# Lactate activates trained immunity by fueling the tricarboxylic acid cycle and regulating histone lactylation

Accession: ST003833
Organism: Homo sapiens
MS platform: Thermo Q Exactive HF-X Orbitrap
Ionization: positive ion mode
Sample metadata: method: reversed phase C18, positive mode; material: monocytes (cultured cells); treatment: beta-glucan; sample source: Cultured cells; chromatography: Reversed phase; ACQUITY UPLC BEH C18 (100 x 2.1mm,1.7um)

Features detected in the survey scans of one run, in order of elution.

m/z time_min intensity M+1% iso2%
878.0850 12.68 3.2e4 - -
831.0843 12.68 2.7e4 - -
876.5255 12.68 2.1e4 - -
918.5539 12.68 1.9e4 - -
820.0720 12.68 1.7e4 - -
898.5481 12.68 1.6e4 - -
806.0630 12.68 1.5e4 - -
846.6333 12.70 1.6e5 56 -
914.5417 12.70 1.4e5 51 -
908.5678 12.70 1.2e5 - -
831.5908 12.70 1.0e5 83 -
703.4808 12.70 1.0e5 - -
673.4480 12.70 7.2e4 47 42
750.5392 12.70 6.0e4 30 -
916.0551 12.70 5.4e4 178 -
839.5761 12.70 5.2e4 103 -
953.5426 12.70 5.0e4 - -
909.0689 12.70 4.9e4 - -
849.5853 12.70 4.7e4 104 -
766.5048 12.70 4.6e4 - -
964.5568 12.70 4.4e4 - -
802.0623 12.70 4.2e4 - -
838.0890 12.70 3.9e4 - -
815.0680 12.70 3.7e4 - -
946.5836 12.70 3.7e4 - -
922.5520 12.70 3.6e4 - -
858.0798 12.70 3.2e4 77 -
845.5733 12.70 3.1e4 94 -
841.5765 12.70 3.0e4 - -
651.3191 12.70 2.9e4 - -
857.0753 12.70 2.2e4 - -
798.6558 12.70 2.2e4 - -
885.5471 12.70 2.0e4 - -
878.5559 12.70 1.9e4 - -
810.0546 12.70 1.7e4 - -
811.0849 12.70 1.6e4 - -
665.5114 12.73 1.7e5 - -
663.4747 12.73 1.1e5 - -
912.5427 12.73 1.1e5 47 -
705.5786 12.73 7.7e4 - -
